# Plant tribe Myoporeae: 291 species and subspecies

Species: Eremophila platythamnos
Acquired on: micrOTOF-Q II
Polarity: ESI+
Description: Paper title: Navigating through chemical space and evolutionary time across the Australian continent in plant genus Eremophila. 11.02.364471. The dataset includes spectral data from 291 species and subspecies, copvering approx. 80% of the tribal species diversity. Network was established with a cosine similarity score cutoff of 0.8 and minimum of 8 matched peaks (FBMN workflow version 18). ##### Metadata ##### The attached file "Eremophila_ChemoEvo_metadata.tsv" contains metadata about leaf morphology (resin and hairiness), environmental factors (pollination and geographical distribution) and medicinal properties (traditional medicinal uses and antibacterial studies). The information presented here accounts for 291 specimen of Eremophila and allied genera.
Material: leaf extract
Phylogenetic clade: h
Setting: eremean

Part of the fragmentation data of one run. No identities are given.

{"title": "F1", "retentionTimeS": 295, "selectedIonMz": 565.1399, "peaks": [[355.0737, 18], [379.0819, 41], [391.0819, 20], [397.0899, 19], [409.0942, 75], [410.0965, 20], [421.0861, 16], [427.1024, 100], [428.1064, 27], [445.1068, 44], [457.1176, 23], [469.1104, 30], [475.1124, 25], [481.1102, 31], [493.1084, 25], [499.1282, 41], [511.1278, 84], [512.1188, 28], [529.1356, 59], [530.1372, 19], [547.1468, 41], [548.1492, 28]]}

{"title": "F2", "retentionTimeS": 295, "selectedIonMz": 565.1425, "peaks": [[379.0870, 48], [391.0857, 17], [397.0955, 35], [409.0887, 93], [410.0918, 26], [421.0826, 18], [427.1035, 100], [428.1059, 28], [433.0834, 18], [439.1000, 19], [445.1108, 52], [451.1008, 25], [457.1147, 30], [469.1126, 41], [475.1101, 23], [481.1203, 43], [493.1126, 28], [499.1305, 38], [511.1228, 69], [529.1317, 81], [530.1320, 31], [547.1464, 42]]}

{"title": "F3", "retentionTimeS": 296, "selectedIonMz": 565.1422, "peaks": [[379.0835, 41], [391.0826, 27], [397.0949, 33], [409.0933, 84], [410.0974, 21], [415.0907, 26], [421.0947, 23], [427.1020, 100], [445.1076, 56], [457.1155, 36], [469.1140, 31], [475.1093, 19], [481.1165, 44], [493.1117, 26], [499.1242, 48], [500.1217, 24], [511.1231, 79], [512.1291, 27], [529.1342, 90], [530.1413, 22], [547.1419, 52], [548.1562, 22]]}

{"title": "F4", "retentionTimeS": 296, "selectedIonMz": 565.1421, "peaks": [[325.0634, 22], [379.0747, 39], [391.0762, 21], [397.0891, 23], [409.0885, 100], [410.0963, 23], [427.1054, 96], [428.1085, 19], [445.1148, 34], [451.1106, 21], [457.1137, 47], [469.1135, 29], [475.1153, 21], [481.1144, 45], [493.1053, 25], [499.1235, 49], [511.1244, 85], [512.1272, 30], [529.1345, 79], [530.1332, 35], [547.1429, 45], [548.1520, 23]]}

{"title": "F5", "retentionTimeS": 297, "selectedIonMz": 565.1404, "peaks": [[325.0666, 20], [355.0841, 15], [379.0815, 34], [391.0805, 28], [397.0953, 27], [409.0869, 63], [410.0939, 20], [427.1005, 100], [428.1014, 24], [445.1111, 36], [451.0983, 15], [457.1126, 20], [469.1073, 27], [481.1190, 27], [493.1147, 29], [499.1210, 34], [511.1236, 61], [512.1214, 21], [529.1298, 49], [530.1385, 23], [547.1452, 50], [548.1448, 15]]}

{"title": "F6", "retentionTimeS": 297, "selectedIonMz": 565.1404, "peaks": [[355.0833, 16], [379.0808, 39], [397.0899, 34], [409.0901, 66], [410.0947, 23], [415.0999, 20], [427.1033, 100], [428.1136, 31], [445.1132, 37], [451.1049, 20], [457.1141, 39], [469.1192, 34], [470.1138, 16], [475.1174, 22], [481.1152, 30], [493.1140, 28], [499.1286, 36], [511.1285, 75], [512.1295, 25], [529.1321, 82], [530.1290, 23], [547.1431, 42]]}

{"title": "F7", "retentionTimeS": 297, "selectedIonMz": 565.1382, "peaks": [[337.0747, 23], [379.0817, 51], [391.0858, 26], [397.0910, 30], [409.0905, 77], [410.1015, 24], [427.1017, 100], [428.1083, 30], [445.1132, 51], [446.1228, 25], [457.1091, 39], [469.1247, 30], [481.1109, 39], [482.1199, 21], [493.1118, 29], [499.1271, 50], [511.1229, 81], [512.1248, 27], [529.1328, 91], [530.1312, 28], [547.1483, 48], [548.1400, 22]]}

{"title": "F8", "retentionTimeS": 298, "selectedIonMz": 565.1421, "peaks": [[325.0692, 18], [379.0828, 36], [397.0921, 27], [409.0929, 74], [410.0956, 24], [415.0979, 20], [421.0943, 20], [427.1009, 100], [428.1006, 16], [445.1079, 47], [446.1177, 17], [457.1175, 33], [469.1148, 39], [481.1079, 31], [493.1081, 32], [499.1194, 41], [511.1268, 62], [512.1343, 18], [529.1339, 72], [530.1535, 24], [547.1485, 46], [548.1515, 16]]}

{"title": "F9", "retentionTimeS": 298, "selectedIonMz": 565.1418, "peaks": [[379.0804, 42], [391.0807, 17], [397.0909, 29], [409.0903, 75], [410.0953, 13], [421.0899, 14], [427.1011, 100], [428.1039, 21], [439.1112, 14], [445.1129, 40], [451.1049, 16], [457.1056, 27], [469.1123, 33], [481.1160, 29], [493.1082, 24], [499.1274, 36], [511.1245, 56], [512.1242, 24], [529.1336, 60], [530.1390, 21], [547.1450, 44], [548.1447, 14]]}

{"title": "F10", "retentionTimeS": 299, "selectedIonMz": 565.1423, "peaks": [[325.0695, 17], [379.0784, 49], [391.0781, 17], [397.0936, 31], [409.0903, 95], [415.1008, 22], [427.1027, 100], [428.1073, 24], [439.1054, 21], [445.1147, 51], [451.1078, 21], [457.1104, 45], [469.1121, 56], [475.1133, 21], [481.1119, 38], [493.1170, 26], [499.1220, 44], [511.1207, 71], [512.1246, 21], [529.1367, 87], [530.1334, 27], [547.1405, 50]]}

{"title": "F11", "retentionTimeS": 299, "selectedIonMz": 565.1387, "peaks": [[325.0697, 20], [379.0812, 48], [391.0801, 22], [397.0927, 34], [409.0933, 78], [410.0951, 24], [427.1033, 100], [428.1005, 24], [439.1039, 22], [445.1092, 58], [457.1146, 42], [469.1108, 42], [475.1172, 20], [481.1139, 38], [493.1188, 27], [499.1228, 50], [511.1211, 79], [512.1200, 31], [529.1321, 85], [530.1386, 25], [547.1458, 69], [548.1485, 24]]}

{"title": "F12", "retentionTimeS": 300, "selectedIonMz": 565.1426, "peaks": [[379.0829, 46], [397.0926, 39], [409.0900, 89], [410.0942, 21], [415.1030, 17], [427.1035, 100], [428.1122, 21], [445.1121, 54], [451.0989, 25], [457.1147, 47], [469.1152, 45], [475.1208, 20], [481.1134, 41], [493.1149, 29], [499.1240, 46], [500.1278, 22], [511.1233, 87], [512.1318, 20], [529.1332, 83], [530.1442, 29], [547.1440, 62], [548.1465, 17]]}

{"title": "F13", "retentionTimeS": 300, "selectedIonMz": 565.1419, "peaks": [[355.0834, 17], [379.0834, 41], [391.0786, 26], [397.0926, 35], [409.0918, 88], [410.0961, 25], [427.1031, 100], [428.1095, 22], [439.0993, 17], [445.1093, 54], [451.1024, 18], [457.1113, 45], [469.1141, 51], [475.1187, 22], [481.1102, 43], [493.1117, 33], [499.1227, 53], [511.1195, 72], [512.1257, 19], [529.1337, 85], [530.1335, 33], [547.1429, 60]]}

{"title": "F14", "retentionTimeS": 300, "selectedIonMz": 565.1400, "peaks": [[355.0840, 16], [379.0836, 37], [391.0833, 22], [397.0907, 30], [409.0927, 90], [410.0965, 20], [427.1016, 100], [428.1058, 24], [439.1001, 21], [445.1146, 36], [457.1113, 34], [469.1114, 42], [475.1138, 18], [481.1094, 29], [493.1091, 25], [499.1228, 43], [511.1230, 70], [512.1302, 18], [529.1335, 90], [530.1403, 19], [547.1442, 52], [548.1472, 14]]}

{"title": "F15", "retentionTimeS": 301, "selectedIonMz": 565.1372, "peaks": [[379.0809, 38], [391.0790, 23], [397.0916, 25], [409.0912, 90], [410.0926, 20], [427.1009, 100], [428.1073, 33], [439.1050, 16], [445.1082, 41], [451.1066, 15], [457.1169, 33], [469.1141, 33], [475.1127, 17], [481.1118, 38], [493.1078, 19], [499.1216, 38], [511.1237, 75], [512.1271, 22], [529.1343, 66], [530.1378, 22], [547.1444, 50], [548.1490, 18]]}

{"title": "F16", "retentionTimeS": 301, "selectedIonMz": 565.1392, "peaks": [[379.0818, 39], [391.0842, 20], [397.0912, 25], [409.0899, 70], [410.0959, 15], [427.1006, 100], [428.1082, 21], [439.1034, 14], [445.1114, 37], [457.1138, 25], [469.1131, 30], [475.1124, 14], [481.1086, 27], [493.1180, 23], [499.1222, 40], [500.1242, 13], [511.1248, 65], [512.1227, 25], [529.1351, 64], [530.1412, 19], [547.1480, 52], [548.1516, 17]]}

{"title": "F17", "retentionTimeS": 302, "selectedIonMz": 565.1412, "peaks": [[325.0735, 17], [379.0806, 45], [391.0784, 21], [397.0925, 24], [409.0913, 92], [410.0929, 21], [427.1004, 100], [428.1095, 24], [439.1029, 14], [445.1115, 25], [446.1161, 13], [457.1138, 30], [469.1100, 35], [481.1139, 31], [493.1100, 25], [499.1300, 44], [500.1344, 16], [511.1229, 78], [512.1248, 22], [529.1320, 65], [530.1337, 19], [547.1437, 47]]}

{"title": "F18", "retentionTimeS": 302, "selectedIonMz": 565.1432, "peaks": [[337.0739, 12], [379.0827, 42], [391.0847, 20], [397.0884, 17], [409.0935, 64], [410.1021, 13], [427.1021, 100], [428.1046, 23], [445.1078, 27], [457.1108, 22], [469.1149, 29], [475.1248, 15], [481.1086, 28], [482.1171, 12], [493.1162, 17], [499.1245, 35], [511.1226, 63], [512.1284, 22], [529.1348, 62], [530.1374, 18], [547.1467, 49], [548.1481, 12]]}

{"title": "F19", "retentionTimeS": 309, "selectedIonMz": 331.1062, "peaks": [[97.0259, 5], [103.0530, 13], [109.0632, 5], [131.0493, 100], [132.0509, 21], [137.0540, 5], [139.0363, 4], [167.0696, 5]]}

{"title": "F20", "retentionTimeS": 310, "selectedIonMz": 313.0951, "peaks": [[79.0525, 7], [93.0712, 5], [103.0528, 19], [111.0756, 6], [121.0424, 6], [131.0505, 100], [132.0534, 11], [177.0469, 6]]}

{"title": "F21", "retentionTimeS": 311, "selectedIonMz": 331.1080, "peaks": [[71.0118, 6], [81.0690, 4], [103.0550, 13], [121.0282, 4], [131.0486, 100], [132.0537, 11], [137.0600, 5], [165.0597, 5], [183.0620, 5]]}

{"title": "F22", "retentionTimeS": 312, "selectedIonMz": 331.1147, "peaks": [[81.0732, 4], [97.0295, 6], [97.0978, 7], [103.0553, 13], [121.0329, 8], [123.0398, 5], [131.0489, 100], [132.0484, 13], [137.0608, 5], [147.0444, 4], [151.1074, 4], [214.0046, 6]]}

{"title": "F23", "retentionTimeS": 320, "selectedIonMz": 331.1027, "peaks": [[79.0520, 7], [81.0749, 5], [97.0313, 7], [103.0528, 17], [105.0316, 4], [131.0496, 100], [132.0513, 11], [137.0603, 4], [165.0524, 5], [183.0697, 8]]}

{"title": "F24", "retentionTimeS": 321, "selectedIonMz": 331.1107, "peaks": [[97.0278, 8], [103.0544, 13], [131.0491, 100], [132.0531, 13], [137.0576, 4]]}

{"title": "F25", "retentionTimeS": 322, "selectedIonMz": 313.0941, "peaks": [[103.0539, 26], [111.0773, 4], [120.0513, 5], [131.0498, 100], [132.0535, 11], [167.1019, 4]]}

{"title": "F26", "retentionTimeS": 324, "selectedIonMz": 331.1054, "peaks": [[81.0695, 4], [91.0529, 4], [103.0544, 19], [131.0490, 100], [132.0519, 12]]}

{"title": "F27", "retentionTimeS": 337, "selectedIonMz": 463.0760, "peaks": [[121.1027, 11], [163.0395, 6], [171.1098, 6], [186.1996, 5], [287.0549, 100], [288.0607, 26], [289.0608, 7]]}

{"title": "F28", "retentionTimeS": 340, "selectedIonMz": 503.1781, "peaks": [[85.0282, 6], [137.0602, 100], [138.0702, 6], [147.0760, 7], [161.0610, 16], [175.0733, 43], [176.0786, 6], [177.0564, 30], [187.0805, 13], [199.0751, 9], [249.0869, 5], [251.1001, 5], [279.0997, 24], [280.1144, 8], [291.1015, 19], [292.1089, 5], [293.1433, 5], [311.1329, 41], [312.1326, 8], [323.1283, 18], [324.1671, 7]]}

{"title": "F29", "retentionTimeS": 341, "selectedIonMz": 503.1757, "peaks": [[97.0314, 6], [137.0604, 100], [138.0594, 6], [161.0597, 23], [162.0596, 7], [175.0764, 27], [177.0567, 12], [187.0751, 6], [188.0755, 5], [199.0774, 6], [251.1065, 6], [279.1024, 17], [291.0983, 15], [291.1513, 6], [311.1279, 58], [312.1281, 14], [323.1231, 16], [324.1337, 11]]}

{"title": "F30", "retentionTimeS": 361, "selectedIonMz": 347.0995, "peaks": [[79.0526, 11], [103.0546, 16], [104.0821, 6], [107.0597, 8], [108.0466, 6], [131.0507, 100], [132.0531, 13], [135.0435, 10], [135.1035, 5], [136.0563, 4], [163.0391, 20], [329.1149, 7]]}

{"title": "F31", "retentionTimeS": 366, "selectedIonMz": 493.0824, "peaks": [[131.0523, 11], [165.0615, 6], [317.0654, 100], [318.0739, 16]]}

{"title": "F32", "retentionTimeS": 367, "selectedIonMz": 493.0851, "peaks": [[131.0498, 34], [132.0495, 4], [137.0580, 5], [165.0538, 7], [317.0669, 100], [318.0651, 22], [319.0706, 5]]}

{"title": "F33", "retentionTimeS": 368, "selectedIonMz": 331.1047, "peaks": [[79.0521, 7], [81.0690, 12], [91.0541, 12], [103.0527, 12], [109.0663, 8], [119.0547, 5], [131.0490, 100], [132.0529, 9], [137.0579, 10], [149.0560, 5], [165.0552, 5]]}

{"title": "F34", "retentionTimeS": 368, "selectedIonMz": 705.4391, "peaks": [[109.0984, 5], [127.1098, 4], [131.0867, 5], [243.2098, 5], [253.1977, 10], [261.2251, 6], [271.2064, 42], [272.2057, 5], [289.2174, 42], [290.2203, 9], [299.2004, 39], [300.2049, 9], [317.2108, 100], [318.2151, 15], [335.2233, 35], [336.2246, 12], [353.2307, 7]]}

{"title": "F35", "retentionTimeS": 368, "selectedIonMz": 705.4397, "peaks": [[127.1172, 6], [185.1283, 4], [243.2054, 6], [253.1936, 10], [261.2188, 7], [271.2069, 47], [272.2130, 12], [289.2159, 52], [290.2163, 10], [299.2031, 38], [300.1985, 9], [317.2112, 100], [318.2173, 23], [335.2246, 57], [336.2321, 9], [353.2291, 14]]}

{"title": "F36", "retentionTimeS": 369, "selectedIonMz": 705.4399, "peaks": [[127.1101, 11], [131.0849, 4], [253.1951, 7], [261.2154, 11], [271.2035, 34], [272.2112, 6], [289.2155, 46], [290.2184, 10], [299.1992, 29], [300.2051, 5], [317.2107, 100], [318.2164, 24], [335.2230, 43], [336.2199, 14], [353.2307, 9]]}

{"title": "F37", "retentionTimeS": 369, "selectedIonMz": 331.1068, "peaks": [[79.0534, 6], [81.0693, 11], [91.0543, 8], [95.0467, 4], [103.0556, 13], [109.0633, 12], [131.0492, 100], [132.0546, 9], [137.0608, 9]]}

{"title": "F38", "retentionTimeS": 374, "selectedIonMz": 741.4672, "peaks": [[243.2126, 5], [253.1941, 7], [261.2174, 4], [271.2072, 29], [272.2074, 6], [289.2167, 31], [290.2191, 9], [299.2056, 31], [300.2022, 9], [317.2121, 100], [317.3322, 5], [318.2131, 22], [319.2377, 6], [335.2224, 73], [336.2244, 19], [353.2359, 20], [354.2335, 10]]}

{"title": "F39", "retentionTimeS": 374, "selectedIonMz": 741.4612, "peaks": [[143.0907, 4], [253.1932, 5], [271.2046, 25], [272.2055, 8], [289.2159, 43], [290.2114, 9], [299.1995, 31], [300.2100, 8], [317.2097, 100], [318.2163, 21], [319.2121, 7], [335.2258, 80], [336.2249, 21], [353.2310, 35], [354.2337, 10]]}

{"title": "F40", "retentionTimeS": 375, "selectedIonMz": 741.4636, "peaks": [[131.0879, 4], [253.1893, 7], [259.1699, 4], [271.2106, 26], [287.2019, 5], [289.2163, 37], [290.2203, 15], [299.2027, 24], [300.2020, 5], [317.2117, 100], [318.2150, 22], [335.2209, 78], [336.2239, 16], [353.2354, 32], [354.2343, 10]]}

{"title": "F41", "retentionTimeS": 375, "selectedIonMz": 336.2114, "peaks": [[71.0469, 38], [81.0697, 20], [91.0526, 22], [95.0866, 35], [105.0711, 21], [109.1013, 30], [117.0700, 27], [127.1103, 41], [129.0708, 23], [131.0863, 100], [133.1021, 27], [143.0848, 38], [145.1005, 50], [157.1008, 20], [159.1177, 19], [169.1009, 23], [173.1340, 27], [175.1497, 37], [185.1350, 53], [187.1437, 20], [271.2052, 21], [299.1988, 26]]}

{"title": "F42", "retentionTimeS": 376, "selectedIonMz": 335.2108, "peaks": [[69.0702, 21], [71.0490, 25], [81.0692, 30], [91.0533, 34], [93.0711, 22], [95.0875, 30], [107.0869, 22], [109.1024, 35], [117.0700, 37], [121.0996, 27], [127.1115, 31], [129.0693, 29], [131.0860, 100], [143.0863, 29], [145.1019, 62], [157.1034, 33], [173.1311, 33], [175.1475, 24], [185.1339, 70], [271.2069, 25], [299.1989, 39], [317.2127, 28]]}

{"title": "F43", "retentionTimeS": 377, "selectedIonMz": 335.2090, "peaks": [[71.0492, 47], [91.0550, 29], [93.0703, 21], [105.0695, 28], [117.0700, 23], [119.0846, 25], [121.1011, 26], [127.1142, 53], [131.0865, 100], [133.0999, 25], [135.1181, 22], [143.0859, 37], [145.1008, 62], [147.1207, 22], [157.1023, 23], [173.1322, 36], [175.1475, 28], [185.1326, 69], [197.1329, 26], [271.2080, 24], [299.1981, 31], [317.2163, 21]]}

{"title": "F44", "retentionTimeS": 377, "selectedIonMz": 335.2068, "peaks": [[69.0698, 24], [71.0500, 29], [81.0697, 25], [91.0542, 27], [95.0868, 25], [105.0697, 28], [109.0991, 33], [117.0703, 40], [119.0857, 21], [121.1012, 25], [127.1122, 41], [129.0734, 24], [131.0845, 100], [135.1161, 23], [143.0869, 44], [145.1006, 51], [169.1003, 33], [175.1496, 25], [185.1306, 67], [197.1326, 27], [299.1975, 24], [317.2065, 21]]}

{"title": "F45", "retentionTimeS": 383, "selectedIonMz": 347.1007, "peaks": [[103.0556, 12], [107.0483, 9], [131.0496, 100], [132.0513, 11], [135.0449, 19], [149.0602, 8], [153.0537, 7], [163.0388, 16]]}

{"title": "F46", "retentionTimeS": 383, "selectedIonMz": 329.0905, "peaks": [[79.0529, 5], [103.0529, 17], [107.0491, 7], [131.0503, 100], [132.0497, 9], [135.0439, 25], [163.0393, 8], [181.0455, 6]]}

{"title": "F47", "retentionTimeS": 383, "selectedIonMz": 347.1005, "peaks": [[79.0535, 6], [103.0544, 12], [107.0496, 10], [131.0494, 100], [132.0524, 9], [135.0441, 16], [153.0535, 5], [163.0390, 20]]}

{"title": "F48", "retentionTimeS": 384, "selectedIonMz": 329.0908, "peaks": [[79.0540, 7], [103.0561, 16], [107.0490, 7], [131.0491, 100], [132.0510, 14], [135.0458, 15], [163.0421, 5]]}

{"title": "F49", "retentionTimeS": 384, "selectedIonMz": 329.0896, "peaks": [[103.0538, 17], [107.0500, 8], [131.0491, 100], [132.0506, 10], [135.0438, 13], [163.0404, 6], [181.0463, 5]]}

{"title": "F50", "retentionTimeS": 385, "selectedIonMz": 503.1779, "peaks": [[85.0274, 22], [97.0299, 4], [109.0305, 4], [137.0605, 100], [138.0629, 9], [145.0534, 7], [161.0555, 14], [163.0796, 7], [175.0753, 47], [176.0755, 7], [187.0753, 11], [199.0749, 18], [247.0734, 4], [251.1026, 8], [263.1025, 5], [279.0996, 13], [291.1034, 16], [292.1152, 7], [311.1273, 33], [312.1340, 9], [323.1261, 22], [324.1328, 9]]}

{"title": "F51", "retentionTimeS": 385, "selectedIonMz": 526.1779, "peaks": [[103.0538, 5], [107.0475, 9], [131.0497, 100], [132.0540, 7], [135.0457, 22], [163.0388, 24], [181.0473, 20], [311.0906, 7], [329.1048, 5], [347.1165, 6]]}

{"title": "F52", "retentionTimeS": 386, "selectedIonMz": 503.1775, "peaks": [[85.0281, 18], [97.0298, 6], [127.0397, 8], [137.0598, 100], [138.0611, 6], [145.0485, 8], [161.0591, 17], [163.0741, 8], [175.0763, 42], [176.0810, 5], [187.0733, 5], [199.0777, 16], [259.0742, 4], [279.1027, 16], [291.0990, 13], [292.1092, 8], [295.1355, 5], [311.1279, 32], [312.1266, 9], [323.1263, 31], [324.1332, 5]]}

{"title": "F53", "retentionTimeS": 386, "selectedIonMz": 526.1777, "peaks": [[107.0499, 4], [131.0492, 100], [132.0538, 12], [135.0447, 26], [149.0565, 6], [153.0552, 6], [163.0386, 25], [181.0492, 25], [311.0935, 9], [347.1122, 5]]}

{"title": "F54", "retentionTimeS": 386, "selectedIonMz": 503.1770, "peaks": [[85.0278, 20], [127.0387, 6], [137.0594, 100], [138.0632, 11], [145.0468, 6], [161.0597, 17], [163.0758, 11], [175.0762, 54], [187.0731, 6], [199.0758, 18], [251.1047, 5], [263.1093, 5], [279.0978, 14], [280.1092, 5], [291.0992, 16], [292.1077, 8], [311.1281, 35], [312.1279, 7], [323.1268, 25], [324.1296, 7], [325.1395, 6]]}

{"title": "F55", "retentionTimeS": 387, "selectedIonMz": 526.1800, "peaks": [[103.0580, 7], [107.0467, 7], [131.0495, 100], [132.0517, 8], [135.0445, 26], [136.0452, 4], [149.0596, 6], [163.0391, 28], [164.0389, 6], [181.0487, 27], [311.0945, 6], [329.0941, 6], [347.1298, 6]]}

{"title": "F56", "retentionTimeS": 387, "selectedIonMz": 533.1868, "peaks": [[85.0284, 22], [97.0271, 6], [107.0478, 8], [127.0403, 5], [161.0786, 11], [167.0695, 100], [168.0758, 15], [175.0760, 62], [176.0777, 11], [187.0764, 14], [193.0843, 19], [199.0794, 15], [281.1193, 7], [309.1111, 20], [310.1155, 8], [321.1089, 31], [322.1100, 11], [341.1405, 40], [342.1416, 14], [353.1286, 17], [354.1390, 9], [355.1549, 7]]}

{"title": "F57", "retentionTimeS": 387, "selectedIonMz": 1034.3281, "peaks": [[131.0509, 9], [135.0439, 5], [163.0376, 8], [181.0495, 14], [199.0584, 7], [311.0830, 5], [311.1177, 5], [329.1026, 100], [330.1050, 29], [331.0999, 8], [347.1136, 78], [347.2173, 6], [347.2612, 4], [348.1205, 12], [491.1615, 6], [509.1720, 49], [510.1731, 5], [526.1917, 75], [527.1963, 25], [528.1937, 5]]}

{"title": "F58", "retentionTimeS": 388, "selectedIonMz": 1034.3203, "peaks": [[131.0503, 5], [135.0558, 4], [163.0373, 9], [181.0542, 21], [199.0557, 5], [200.0945, 4], [311.0850, 11], [329.1054, 100], [329.2882, 5], [330.1080, 20], [347.1152, 81], [348.1119, 13], [348.1693, 5], [473.1431, 5], [491.1577, 4], [509.1620, 43], [510.1598, 12], [526.1932, 84], [527.1890, 22], [527.2827, 5], [528.2086, 9]]}

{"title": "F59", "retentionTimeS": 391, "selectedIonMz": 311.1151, "peaks": [[65.0379, 7], [77.0387, 10], [79.0535, 6], [103.0525, 19], [104.0550, 7], [107.0500, 11], [121.0972, 11], [131.0484, 100], [132.0531, 9], [134.0624, 6], [135.0441, 19], [137.0578, 11], [162.0704, 6], [163.0352, 16], [180.0639, 55], [181.0561, 13], [182.1193, 6], [187.0795, 11], [251.1026, 11], [279.1013, 8]]}

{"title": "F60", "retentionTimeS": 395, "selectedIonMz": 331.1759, "peaks": [[81.0675, 27], [95.0761, 7], [97.1009, 8], [103.0558, 11], [107.0475, 6], [129.0732, 8], [131.0489, 100], [132.0530, 20], [135.0488, 8], [137.0606, 6], [145.0987, 7], [157.1054, 8], [163.0405, 6], [163.0730, 9], [177.0901, 10], [185.0604, 6], [199.1479, 7], [231.1980, 8], [239.1805, 6], [313.1790, 6]]}

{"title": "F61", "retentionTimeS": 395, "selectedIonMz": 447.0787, "peaks": [[139.1462, 4], [271.0589, 100], [272.0605, 27], [287.0592, 11]]}

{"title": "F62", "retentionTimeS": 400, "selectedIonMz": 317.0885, "peaks": [[147.0462, 8], [148.0494, 7], [161.1386, 6], [163.1405, 6], [182.0220, 17], [197.0439, 100], [198.0497, 10]]}

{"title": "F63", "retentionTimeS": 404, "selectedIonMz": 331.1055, "peaks": [[81.0716, 12], [91.0532, 8], [93.0695, 5], [103.0555, 14], [109.0640, 12], [119.0513, 5], [123.0424, 7], [131.0493, 100], [132.0523, 17], [137.0589, 9], [147.0525, 6], [153.0170, 12], [165.0552, 8], [175.0430, 5], [207.0641, 5]]}
